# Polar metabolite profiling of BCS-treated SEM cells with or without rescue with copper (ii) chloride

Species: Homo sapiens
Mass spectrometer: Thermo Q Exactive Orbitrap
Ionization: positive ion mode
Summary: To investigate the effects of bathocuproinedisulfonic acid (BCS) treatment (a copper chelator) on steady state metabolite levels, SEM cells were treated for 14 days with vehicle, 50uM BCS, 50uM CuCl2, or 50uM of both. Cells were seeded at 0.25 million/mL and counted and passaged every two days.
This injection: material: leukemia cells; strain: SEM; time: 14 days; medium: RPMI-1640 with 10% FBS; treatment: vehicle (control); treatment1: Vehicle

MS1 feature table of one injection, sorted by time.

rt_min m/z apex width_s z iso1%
11.19 280.066 8.1e4 26 - -
11.19 271.152 7.8e4 26 - -
11.19 586.974 7.7e4 17 - -
11.19 457.303 7.4e4 63 - -
11.19 260.197 7.4e4 11 - -
11.19 370.166 7.3e4 143 - -
11.19 281.098 6.9e4 33 - -
11.19 611.972 6.7e4 17 - -
11.19 279.093 6.7e4 130 - -
11.19 158.117 6.6e4 380 - -
11.21 247.056 1.4e5 17 - -
11.21 139.018 1.1e5 35 - -
11.24 154.097 5.2e5 32 1 10
11.24 104.107 2.0e5 30 - -
11.24 589.950 7.8e4 27 - -
11.24 335.071 7.6e4 12 - -
11.26 348.069 2.5e5 23 - -
11.26 303.047 2.1e5 12 - -
11.26 243.026 1.5e5 12 - -
11.26 206.113 1.2e5 30 - -
11.26 364.064 8.5e4 12 - -
11.26 706.010 8.4e4 8 - -
11.26 322.076 8.4e4 29 - -
11.26 386.161 6.9e4 103 - -
11.29 258.061 3.6e5 12 - -
11.29 159.040 1.6e5 9 - -
11.29 294.081 1.1e5 59 - -
11.29 88.039 6.7e4 14 - -
11.29 235.154 6.1e4 166 - -
11.31 199.033 5.9e5 9 - -
11.31 153.993 6.4e4 20 - -
11.34 317.047 2.1e5 12 - -
11.34 312.092 9.3e4 17 - -
11.36 362.118 1.3e5 12 - -
11.36 387.064 8.2e4 30 - -
11.36 259.044 6.3e4 15 - -
11.39 375.113 1.5e5 11 - -
11.39 287.037 8.4e4 12 - -
11.39 319.112 7.6e4 12 - -
11.41 360.112 2.0e5 12 - -
11.41 248.076 1.4e5 12 - -
11.41 307.065 1.2e5 12 - -
11.41 381.041 7.4e4 9 - -
11.44 181.008 1.9e5 26 - -
11.44 365.067 1.9e5 12 - -
11.44 155.082 1.5e5 30 - -
11.44 744.079 9.2e4 11 - -
11.44 245.027 7.1e4 11 - -
11.49 350.155 2.6e5 11 - -
11.49 363.150 2.2e5 11 - -
11.51 343.052 4.4e5 11 1 11
11.51 252.992 1.4e5 26 - -
11.51 631.166 1.1e5 8 - -
11.51 288.071 1.1e5 15 - -
11.51 187.000 6.8e4 12 - -
11.51 287.087 6.6e4 8 - -
11.54 346.087 6.5e4 14 - -
11.56 404.024 2.1e5 15 - -
11.56 484.275 1.2e5 15 - -
11.59 236.124 1.4e5 18 - -
11.59 290.145 8.9e4 14 - -
11.62 175.180 1.8e5 35 - -
11.67 175.144 2.1e5 14 - -
11.67 250.051 7.1e4 36 - -
11.69 146.165 2.4e5 37 - -
11.74 364.097 2.2e5 12 - -
11.74 369.052 9.5e4 11 - -
11.77 258.061 1.9e5 11 - -
11.79 347.071 4.9e5 12 1 9
11.79 746.095 1.4e5 14 - -
11.79 329.058 7.1e4 12 - -
11.79 368.059 6.2e4 9 - -
11.82 170.092 5.4e5 82 1 8
11.82 164.067 3.9e5 18 - -
11.82 156.991 3.0e5 12 - -
11.82 228.975 3.0e5 12 - -
11.82 213.035 1.5e5 12 - -
11.82 236.051 1.2e5 12 - -
11.82 270.002 1.0e5 12 - -
11.82 82.014 7.7e4 18 - -
11.82 289.066 7.5e4 12 - -
11.82 166.065 7.0e4 17 - -
11.82 139.988 6.8e4 12 - -
11.84 195.025 6.6e5 12 1 9
11.84 123.040 5.9e5 17 1 14
11.84 141.051 2.7e5 21 - -
11.84 276.071 1.7e5 11 - -
11.84 158.986 1.4e5 12 - -
11.84 230.971 1.3e5 12 - -
11.84 254.996 1.0e5 15 - -
11.84 265.976 9.5e4 14 - -
11.84 281.026 8.0e4 12 - -
11.84 117.960 7.8e4 11 - -
11.84 212.056 7.4e4 12 - -
11.87 117.114 2.8e5 17 - -
11.87 115.964 1.6e5 12 - -
11.87 217.045 1.5e5 12 - -
11.87 207.109 1.1e5 17 - -
11.87 264.071 9.8e4 14 - -
11.87 304.102 7.0e4 9 - -
11.89 164.103 4.3e5 23 - -
11.89 310.086 2.6e5 14 2 25
11.89 613.154 2.5e5 11 1 30
11.92 675.079 2.7e5 12 1 26
11.92 277.102 2.7e5 11 - -
11.92 641.146 1.3e5 9 - -
11.92 669.076 8.0e4 12 - -
11.92 208.093 5.9e4 23 - -
11.95 203.150 6.8e5 15 1 8
11.95 215.016 4.2e5 11 - -
11.95 210.061 1.6e5 12 - -
11.95 590.088 1.3e5 12 - -
11.95 134.967 1.0e5 21 - -
11.95 156.948 8.2e4 21 - -
11.95 259.093 7.0e4 8 - -
11.95 230.990 6.3e4 8 - -
11.97 248.076 8.7e4 12 - -
12.00 322.076 5.1e5 11 1 13
12.00 454.096 1.9e5 9 - -
12.00 278.087 7.8e4 17 - -
12.02 263.087 5.7e5 12 1 10
12.02 245.077 2.7e5 12 - -
12.02 388.086 8.1e4 17 - -
12.05 142.939 2.6e5 11 - -
12.05 249.072 2.5e5 11 - -
12.05 164.920 1.2e5 12 - -
12.05 201.039 7.9e4 14 - -
12.05 208.045 7.9e4 17 - -
12.07 262.888 9.3e4 8 - -
12.10 215.081 1.7e5 11 - -
12.10 280.066 1.7e5 12 - -
12.12 621.934 8.1e4 8 - -
12.12 210.100 7.4e4 255 - -
12.15 528.941 1.0e5 20 - -
12.17 547.972 6.0e5 15 1 26
12.17 524.955 4.4e5 17 1 18
12.17 523.971 3.4e5 15 1 20
12.17 466.012 6.9e4 18 - -
12.17 569.951 6.8e4 17 - -
12.17 97.029 6.1e4 14 - -
12.20 444.030 3.8e5 21 1 13
12.20 506.958 3.4e5 17 - -
12.20 698.966 8.8e4 12 - -
12.20 565.979 8.4e4 18 - -
12.20 561.966 7.3e4 17 - -
12.20 522.932 6.4e4 18 - -
12.20 291.975 6.0e4 14 - -
12.22 528.925 1.8e5 17 1 24
12.22 297.056 1.7e5 15 - -
12.22 256.030 1.5e5 15 - -
12.22 289.980 1.5e5 15 - -
12.22 230.990 7.6e4 18 - -
12.25 274.041 1.3e5 14 - -
12.25 236.998 1.2e5 18 - -
12.25 176.995 7.0e4 12 - -
12.28 310.008 1.5e5 14 - -
12.28 294.082 1.4e5 15 - -
12.28 292.982 9.7e4 12 - -
12.28 363.066 8.6e4 11 - -
12.28 314.963 6.2e4 11 - -
12.30 617.693 7.0e4 6 - -
12.35 184.108 2.8e5 81 - -
12.35 175.180 2.2e5 46 - -
12.38 389.031 3.5e5 12 1 16
12.38 384.076 3.1e5 12 - -
12.38 606.083 1.7e5 11 - -
12.38 322.992 1.2e5 23 - -
12.38 706.364 8.6e4 23 - -
12.38 705.934 7.8e4 47 - -
12.38 411.013 6.5e4 11 - -
12.40 341.002 1.1e5 18 - -
12.43 235.092 2.1e5 20 - -
12.45 243.965 3.7e5 15 - -
12.45 160.076 1.5e5 99 - -
12.45 522.987 6.3e4 17 - -
12.48 505.958 6.9e5 17 - -
12.48 112.051 6.1e4 38 - -
12.50 527.941 1.7e5 18 - -
12.50 241.034 1.1e5 12 - -
12.50 507.961 1.0e5 17 - -
12.50 263.016 1.0e5 12 - -
12.50 258.061 9.8e4 11 - -
12.50 546.987 9.0e4 17 - -
12.61 328.074 3.8e5 11 - -
12.61 306.092 3.3e5 11 - -
12.61 263.087 9.6e4 9 - -
12.61 344.048 9.3e4 11 - -
12.66 142.948 6.0e4 96 - -
12.68 189.160 4.2e5 17 1 10
12.73 618.319 9.1e4 63 - -
12.78 424.100 1.6e5 11 - -
12.81 547.080 1.2e5 15 - -
12.84 116.071 7.5e5 20 1 7
12.84 115.087 1.6e5 21 - -
12.91 369.248 2.4e5 20 1 23
12.96 300.053 2.0e5 20 - -
12.99 405.026 1.8e5 12 - -
12.99 272.022 1.6e5 20 - -
12.99 400.070 1.5e5 14 - -
13.01 308.090 6.2e4 11 - -
13.04 706.221 1.1e5 31 - -
13.04 710.502 7.3e4 52 - -
13.09 586.992 1.1e5 18 - -
13.09 605.003 7.3e4 17 - -
13.12 563.975 6.6e5 18 1 24
13.12 617.943 1.6e5 76 - -
13.12 545.982 1.5e5 18 - -
13.12 562.991 7.9e4 21 - -
13.14 545.966 2.8e5 17 1 23
13.14 157.080 1.9e5 128 - -
13.14 598.067 1.4e5 11 - -
13.14 405.008 1.3e5 11 - -
13.14 708.506 6.2e4 34 - -
13.17 144.102 4.3e5 21 1 8
13.17 152.056 1.3e5 58 - -
13.17 585.958 1.3e5 20 - -
13.17 618.194 1.2e5 28 - -
13.17 603.023 8.3e4 11 - -
13.19 567.946 7.1e4 24 - -
13.22 617.818 1.1e5 87 - -
13.22 200.103 9.1e4 58 - -
13.27 618.445 6.5e4 23 - -
13.29 243.158 7.3e4 26 - -
13.32 706.077 9.4e4 82 - -
13.35 279.010 4.3e5 12 1 11
13.35 257.029 1.0e5 11 - -
13.35 239.018 6.1e4 9 - -
13.37 157.170 2.4e5 86 - -
13.37 828.419 9.3e4 9 - -
13.37 274.056 6.3e4 9 - -
13.42 110.071 1.6e5 130 - -
13.42 164.091 1.3e5 128 - -
13.42 322.909 6.8e4 44 - -
13.47 618.068 1.7e5 15 - -
13.52 828.586 6.5e4 24 - -
13.55 988.758 1.3e5 26 - -
13.57 621.564 1.2e5 64 - -
13.57 933.775 1.1e5 14 - -
13.57 400.886 7.4e4 72 - -
13.63 988.582 1.9e5 8 - -
13.63 988.877 8.7e4 15 - -
13.65 988.701 2.7e5 14 - -
13.65 933.885 1.2e5 14 - -
13.65 988.405 9.6e4 30 - -
13.68 988.523 1.7e5 12 - -
13.68 933.830 8.9e4 26 - -
13.70 988.465 1.2e5 15 - -
13.70 988.995 8.3e4 23 - -
13.70 989.055 7.4e4 18 - -
13.73 988.641 2.8e5 9 - -
13.73 988.819 1.1e5 33 - -
13.78 933.719 9.7e4 24 - -
13.83 621.314 1.4e5 91 - -
13.88 164.085 2.7e5 131 - -
13.88 149.060 2.1e5 612 - -
13.88 621.690 1.4e5 11 - -
13.88 250.051 1.3e5 60 - -
13.88 240.050 1.3e5 11 - -
13.88 407.053 9.3e4 14 - -
13.88 131.090 8.7e4 21 - -
13.88 426.049 6.9e4 8 - -
13.90 366.039 6.2e5 14 1 12
13.90 276.071 5.5e5 12 1 12
13.90 555.143 5.5e5 9 1 21
13.90 194.045 4.6e5 11 - -
13.90 286.055 4.1e5 11 1 12
13.90 212.055 3.4e5 12 - -
13.90 258.060 3.2e5 9 - -
13.90 380.128 3.0e5 9 - -
13.90 687.105 1.6e5 9 - -
13.90 388.021 1.5e5 15 - -
13.90 382.013 1.4e5 12 - -
13.90 425.139 1.2e5 9 - -
13.90 422.035 1.2e5 12 - -
13.90 660.170 1.2e5 8 - -
13.90 681.094 1.0e5 8 - -
13.90 492.182 9.8e4 8 - -
13.90 400.052 9.5e4 9 - -
13.90 73.902 8.3e4 6 - -
13.90 176.034 7.1e4 11 - -
13.90 203.103 6.3e4 50 - -
13.90 222.039 6.2e4 8 - -
13.93 246.181 4.8e5 15 1 11
13.93 476.195 4.7e5 11 - -
13.93 385.071 1.7e5 12 - -
13.93 468.181 1.4e5 9 - -
13.93 464.003 8.6e4 14 - -
13.93 89.071 8.3e4 284 - -
13.93 714.972 7.4e4 29 - -
13.93 230.113 7.1e4 72 - -
13.93 166.050 6.8e4 9 - -
13.93 621.814 6.3e4 14 - -
13.93 705.934 6.3e4 17 - -
13.93 706.221 6.2e4 15 - -
13.96 710.072 2.7e5 41 - -
13.96 154.130 1.4e5 17 - -
13.96 366.213 1.0e5 17 - -
13.96 779.421 9.1e4 17 - -
13.98 118.079 6.8e5 127 - -
13.98 154.124 4.9e5 18 - -
13.98 90.094 2.0e5 18 - -
13.98 84.081 8.5e4 21 - -
13.98 371.059 6.5e4 18 - -
14.01 136.100 2.4e5 18 - -
14.01 621.439 1.6e5 26 - -
14.01 155.118 6.4e4 49 - -
14.06 177.109 1.5e5 15 - -
14.06 199.091 1.5e5 18 - -
14.06 714.721 1.4e5 21 - -
14.11 830.751 6.6e4 12 - -
14.13 621.690 7.2e4 59 - -
14.16 705.934 6.2e4 11 - -
14.21 714.888 1.0e5 18 - -
14.26 237.169 7.9e4 509 - -
14.29 87.104 1.2e5 8 - -
14.29 714.471 9.0e4 27 3 129
14.29 712.358 8.3e4 12 - -
14.29 95.102 7.4e4 6 - -
14.29 142.948 6.5e4 133 - -
14.31 709.929 2.6e5 46 - -
14.31 278.902 7.0e4 251 - -
14.34 710.359 1.3e5 50 - -
14.34 779.511 1.2e5 8 - -
14.34 709.643 1.0e5 39 - -
14.34 779.603 1.0e5 26 - -
14.34 205.118 7.7e4 38 - -
14.34 779.694 7.1e4 15 - -
14.36 175.109 2.5e5 21 - -
14.36 709.786 2.2e5 33 - -
14.36 712.071 9.2e4 8 - -
14.36 766.846 7.0e4 8 - -
14.39 710.216 2.4e5 14 - -
14.39 621.188 1.4e5 11 - -
14.39 192.138 8.2e4 81 - -
14.41 185.118 2.1e5 9 - -
14.44 175.125 4.0e5 12 - -
14.44 116.071 2.7e5 30 - -
14.44 70.065 2.6e5 14 - -
14.44 714.638 1.7e5 41 - -
14.44 712.214 1.1e5 20 - -
14.46 175.111 4.7e5 18 - -
14.46 202.180 3.6e5 511 - -
14.46 247.088 9.4e4 284 - -
14.46 706.077 6.7e4 33 - -
14.46 259.075 6.2e4 17 - -
14.49 197.101 7.1e5 21 1 10
14.49 253.096 1.6e5 26 - -
14.49 229.091 1.2e5 21 - -
14.49 157.108 1.1e5 24 - -
14.51 130.097 7.0e5 23 - -
14.51 184.130 4.5e5 24 - -
14.51 167.104 2.7e5 23 - -
14.51 185.134 2.0e5 24 - -
14.51 828.085 1.1e5 53 - -
14.51 175.134 1.1e5 9 - -
14.51 213.075 8.7e4 14 - -
14.51 280.162 7.7e4 242 - -
14.51 381.219 7.1e4 9 - -
14.51 175.103 6.8e4 15 - -
14.51 144.065 6.1e4 283 - -
14.54 175.127 4.8e5 26 - -
14.54 207.109 3.5e5 20 - -
14.54 175.107 1.6e5 24 - -
14.54 75.075 1.3e5 24 - -
14.54 238.115 1.1e5 23 - -
14.54 386.205 9.7e4 18 - -
14.54 122.084 9.5e4 21 - -
14.54 185.138 9.4e4 15 - -
14.54 828.419 8.3e4 64 - -
14.54 185.113 6.9e4 17 - -
14.54 235.056 6.5e4 23 - -
14.56 219.083 3.1e5 18 - -
14.56 179.091 9.0e4 24 - -
14.56 263.104 8.4e4 27 - -
14.56 237.081 7.3e4 21 - -
14.59 175.112 6.0e5 20 - -
14.59 138.105 2.9e5 23 - -
14.59 185.120 2.7e5 12 - -
14.59 827.917 1.2e5 33 3 94
14.59 428.035 8.8e4 15 - -
14.59 391.051 8.0e4 20 - -
14.59 159.096 7.7e4 18 - -
14.59 166.086 7.0e4 12 - -
14.61 185.119 2.6e5 21 - -
14.61 218.186 2.6e5 104 - -
14.61 779.603 7.0e4 11 - -
14.64 175.131 1.0e5 20 - -
14.64 712.357 9.1e4 14 - -
14.64 181.122 6.4e4 174 - -
14.64 136.105 6.2e4 265 - -
14.66 175.128 2.9e5 29 - -
14.66 621.063 8.0e4 46 - -
14.66 710.502 7.4e4 50 - -
14.69 382.875 7.7e4 248 - -
14.71 304.899 7.4e4 253 - -
14.87 100.087 6.1e5 80 1 6
14.94 322.909 8.6e4 248 - -
15.02 189.135 3.0e5 21 - -
15.05 830.753 5.9e4 23 - -
15.10 712.073 7.5e4 55 - -
